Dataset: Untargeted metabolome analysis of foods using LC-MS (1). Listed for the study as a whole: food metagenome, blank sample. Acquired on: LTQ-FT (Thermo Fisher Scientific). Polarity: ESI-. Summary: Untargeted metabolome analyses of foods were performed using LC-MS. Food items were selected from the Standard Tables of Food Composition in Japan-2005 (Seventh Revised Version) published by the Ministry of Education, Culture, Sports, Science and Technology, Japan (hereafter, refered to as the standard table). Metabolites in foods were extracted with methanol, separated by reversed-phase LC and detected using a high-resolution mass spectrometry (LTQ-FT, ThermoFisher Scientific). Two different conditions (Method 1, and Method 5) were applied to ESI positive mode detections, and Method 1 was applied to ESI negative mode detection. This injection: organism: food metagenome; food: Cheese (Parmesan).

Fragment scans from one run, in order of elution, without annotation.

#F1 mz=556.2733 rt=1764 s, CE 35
strong (>30%): 526.315 538.300 539.407
medium (5-30%): 170.107 242.186 442.388 466.352 508.403 509.404 522.339
weak (<5%): 424.516 492.104 504.259 520.253 521.359 527.327

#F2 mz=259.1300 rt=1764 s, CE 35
strong (>30%): 145.011 215.127 241.097
medium (5-30%): 127.931
weak (<5%): 84.997 129.007 130.107 197.150

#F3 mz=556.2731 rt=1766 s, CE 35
strong (>30%): 526.338 538.341 539.410
medium (5-30%): 170.065 242.127 442.412 495.419 508.330 509.332 522.354
weak (<5%): 200.089 295.097 424.344 466.398 491.595 492.367 504.348 520.298 521.363

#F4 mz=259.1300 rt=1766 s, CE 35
strong (>30%): 215.181 241.132
medium (5-30%): 127.933 145.058
weak (<5%): 84.934 129.079 130.092

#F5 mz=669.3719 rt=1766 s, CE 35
strong (>30%): 242.156 298.217 315.344
medium (5-30%): 198.211 353.293 370.365 426.208 483.449 651.451 652.391
weak (<5%): 224.194 254.121 281.137 452.356 540.461 554.182 598.622 608.464 623.159 625.553 633.571 639.643

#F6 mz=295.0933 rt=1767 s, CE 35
strong (>30%): 180.014 277.158
medium (5-30%): 95.956
weak (<5%): 162.011 227.200

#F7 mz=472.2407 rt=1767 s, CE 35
strong (>30%): 357.296 454.260
medium (5-30%): 339.285 340.379 436.227 455.255

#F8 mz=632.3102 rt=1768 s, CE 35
strong (>30%): 597.296 614.358
medium (5-30%): 290.251
weak (<5%): 448.315 615.483

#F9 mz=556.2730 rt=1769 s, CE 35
strong (>30%): 526.338 538.343 539.349
medium (5-30%): 242.096 442.354 504.413 508.321 509.399 521.454 522.435
weak (<5%): 170.002 200.079 355.391 424.322 466.442 491.809 492.488 495.357 520.314 527.301

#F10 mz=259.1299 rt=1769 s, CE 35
strong (>30%): 241.108
medium (5-30%): 127.972 130.061 145.047 215.180

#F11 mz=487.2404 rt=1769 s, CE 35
strong (>30%): 358.221 469.270
medium (5-30%): 340.205
weak (<5%): 241.189

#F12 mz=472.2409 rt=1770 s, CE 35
strong (>30%): 357.342 454.281
medium (5-30%): 339.241 340.272 455.325
weak (<5%): 428.322 436.252

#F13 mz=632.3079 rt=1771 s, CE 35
strong (>30%): 597.423 614.365
weak (<5%): 290.266 615.361

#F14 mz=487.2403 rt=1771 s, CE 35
strong (>30%): 340.320 358.260 469.374
weak (<5%): 468.303

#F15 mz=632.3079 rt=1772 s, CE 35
strong (>30%): 597.333 598.378 614.356 615.359
weak (<5%): 290.261 616.300

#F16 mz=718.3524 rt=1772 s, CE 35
strong (>30%): 700.349
medium (5-30%): 572.360
weak (<5%): 457.321 585.332

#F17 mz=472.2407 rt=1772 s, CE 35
strong (>30%): 357.376 454.299
medium (5-30%): 339.363 340.352 436.323 455.279
weak (<5%): 321.373 428.274

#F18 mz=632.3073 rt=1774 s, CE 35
strong (>30%): 597.370 614.352
weak (<5%): 448.416 615.392

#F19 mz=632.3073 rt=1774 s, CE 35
strong (>30%): 597.396 598.354 614.387 615.363

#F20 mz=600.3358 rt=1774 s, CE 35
strong (>30%): 241.161 340.218 582.386 583.433
medium (5-30%): 196.989 243.177 259.255 358.336 453.533 537.187
weak (<5%): 209.175 224.111 244.258 321.169 469.042 538.430 556.424 565.338 570.302 581.628

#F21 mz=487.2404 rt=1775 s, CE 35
strong (>30%): 340.259 358.300 469.270
weak (<5%): 223.073

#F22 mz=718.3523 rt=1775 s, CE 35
strong (>30%): 700.348
medium (5-30%): 572.379
weak (<5%): 457.306 585.370

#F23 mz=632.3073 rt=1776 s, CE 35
strong (>30%): 597.393 598.363 614.359 615.340
weak (<5%): 517.388

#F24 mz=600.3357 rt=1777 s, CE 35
strong (>30%): 241.165 243.151 340.288 583.330
medium (5-30%): 197.134 244.270 259.157 358.332 453.407 537.240 582.348
weak (<5%): 224.110 408.377 565.317

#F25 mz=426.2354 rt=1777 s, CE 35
strong (>30%): 242.088 280.161
medium (5-30%): 126.974 224.193 262.212 382.430 408.326
weak (<5%): 127.997 180.146 198.189 206.114 209.185 234.254 365.308 381.272

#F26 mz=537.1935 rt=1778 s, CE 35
strong (>30%): 436.183
medium (5-30%): 418.211
weak (<5%): 376.219 518.507

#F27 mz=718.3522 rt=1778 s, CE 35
strong (>30%): 700.428
medium (5-30%): 572.341
weak (<5%): 457.398 585.180

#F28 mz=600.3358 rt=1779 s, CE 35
strong (>30%): 241.119 243.228 340.304 583.399
medium (5-30%): 197.152 259.213 358.390 453.364 537.231 582.347
weak (<5%): 209.210 224.011 244.233 297.122 321.106 339.067 356.195 511.305 565.470 581.246

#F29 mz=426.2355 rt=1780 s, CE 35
strong (>30%): 242.134 280.253
medium (5-30%): 198.193 224.191 262.166 382.388 408.338
weak (<5%): 126.985 180.137 206.088 209.198

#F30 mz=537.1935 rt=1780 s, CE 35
strong (>30%): 436.195
medium (5-30%): 418.180
weak (<5%): 376.302
